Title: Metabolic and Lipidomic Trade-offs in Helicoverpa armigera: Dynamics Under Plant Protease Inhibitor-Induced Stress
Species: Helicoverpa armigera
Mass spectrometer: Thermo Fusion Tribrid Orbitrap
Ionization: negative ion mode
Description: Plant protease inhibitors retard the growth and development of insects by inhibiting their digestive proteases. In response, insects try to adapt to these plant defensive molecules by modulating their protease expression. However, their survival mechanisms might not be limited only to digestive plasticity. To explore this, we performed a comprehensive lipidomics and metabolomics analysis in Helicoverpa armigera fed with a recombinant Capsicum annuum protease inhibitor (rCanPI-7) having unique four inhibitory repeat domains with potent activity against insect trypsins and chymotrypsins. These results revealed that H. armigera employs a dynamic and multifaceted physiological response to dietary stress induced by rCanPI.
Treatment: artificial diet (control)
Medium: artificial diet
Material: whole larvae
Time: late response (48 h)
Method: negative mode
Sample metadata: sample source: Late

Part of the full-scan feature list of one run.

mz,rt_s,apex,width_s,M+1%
777.4692,600,5.6e4,18,39
991.4841,600,5.1e4,16,54
523.4370,600,2.1e4,27,33
553.4666,600,2.0e4,9,-
845.4805,600,1.9e4,13,45
1086.4655,600,1.9e4,14,56
1127.4586,600,1.8e4,16,61
981.4556,600,1.6e4,11,-
809.4683,600,1.5e4,15,-
913.4436,600,1.4e4,15,-
661.4932,600,1.1e4,11,-
683.4661,601,2.8e4,24,-
741.4805,601,2.7e4,13,-
845.4562,601,2.4e4,13,52
660.4615,601,2.1e4,17,-
913.4682,601,1.7e4,13,54
783.5628,601,1.3e4,11,-
732.4836,601,1.3e4,24,69
1195.4463,601,1.3e4,13,-
778.4966,601,1.0e4,15,-
399.3479,601,9.2e3,45,-
724.4924,603,5.7e4,17,49
820.5717,603,4.6e4,17,53
1189.7558,603,3.2e4,13,86
951.5215,603,3.2e4,17,49
597.4993,603,1.8e4,24,-
669.4506,603,9.5e3,11,-
617.3289,603,9.2e3,17,-
619.4566,605,6.6e4,31,36
698.4769,605,5.2e4,20,43
749.5452,605,3.3e4,18,38
695.4662,605,2.8e4,20,39
687.4439,605,2.5e4,20,45
679.5158,605,2.3e4,17,48
566.4787,605,1.3e4,11,-
792.4798,605,1.2e4,17,-
881.4779,607,7.1e4,15,38
846.5869,607,4.4e4,30,51
1191.7709,607,4.4e4,13,64
664.5357,607,4.1e4,27,-
754.4645,607,3.9e4,15,43
949.4650,607,3.8e4,17,56
1017.4526,607,2.9e4,15,44
597.3833,607,2.6e4,15,-
1085.4404,607,1.6e4,13,-
1019.5094,607,1.4e4,17,-
803.4615,607,1.4e4,13,-
890.4388,607,1.2e4,13,-
939.4362,607,1.1e4,9,-
669.4865,607,1.0e4,11,-
961.6053,607,1.0e4,9,-
897.5201,609,7.4e4,15,43
821.5426,609,7.4e4,13,43
880.5327,609,5.1e4,13,51
633.4987,609,4.8e4,15,44
965.5076,609,3.7e4,15,52
751.5159,609,2.0e4,15,-
822.4520,609,1.9e4,15,51
1101.4825,609,1.8e4,15,-
816.4999,609,1.7e4,17,-
764.5540,609,1.5e4,17,-
819.5044,609,1.5e4,15,-
811.5141,609,1.3e4,8,-
787.5622,609,1.2e4,26,-
887.4915,609,1.2e4,11,-
1169.4696,609,1.1e4,13,-
535.4371,609,1.1e4,26,-
871.4493,609,1.1e4,13,-
1153.4269,609,9.7e3,13,-
689.5481,611,8.1e4,15,46
713.4594,611,8.0e4,18,40
995.5092,611,4.7e4,22,60
781.4469,611,4.0e4,17,48
528.4636,611,2.9e4,13,35
1131.4845,611,2.8e4,11,39
1033.4952,611,2.2e4,15,61
745.5514,611,2.0e4,9,-
742.5036,611,2.0e4,13,-
917.4220,611,1.4e4,15,58
561.4525,611,1.4e4,25,-
771.4180,611,1.1e4,11,-
1199.4714,611,1.1e4,20,-
757.5364,611,1.0e4,7,-
889.5302,611,1.0e4,9,-
352.2680,613,6.9e4,13,21
756.5190,613,4.9e4,16,44
699.5425,613,4.2e4,13,51
1063.4968,613,3.8e4,15,52
826.5291,613,3.7e4,13,48
341.1088,613,2.7e4,91,-
849.4347,613,2.5e4,17,47
839.5060,613,2.2e4,15,57
635.4421,613,1.8e4,17,41
325.2571,613,1.8e4,11,-
437.3250,613,1.7e4,15,-
821.5197,613,1.7e4,27,-
1016.5075,613,1.6e4,11,56
689.5128,613,1.5e4,15,-
799.5335,613,1.5e4,14,-
907.4931,613,1.3e4,9,-
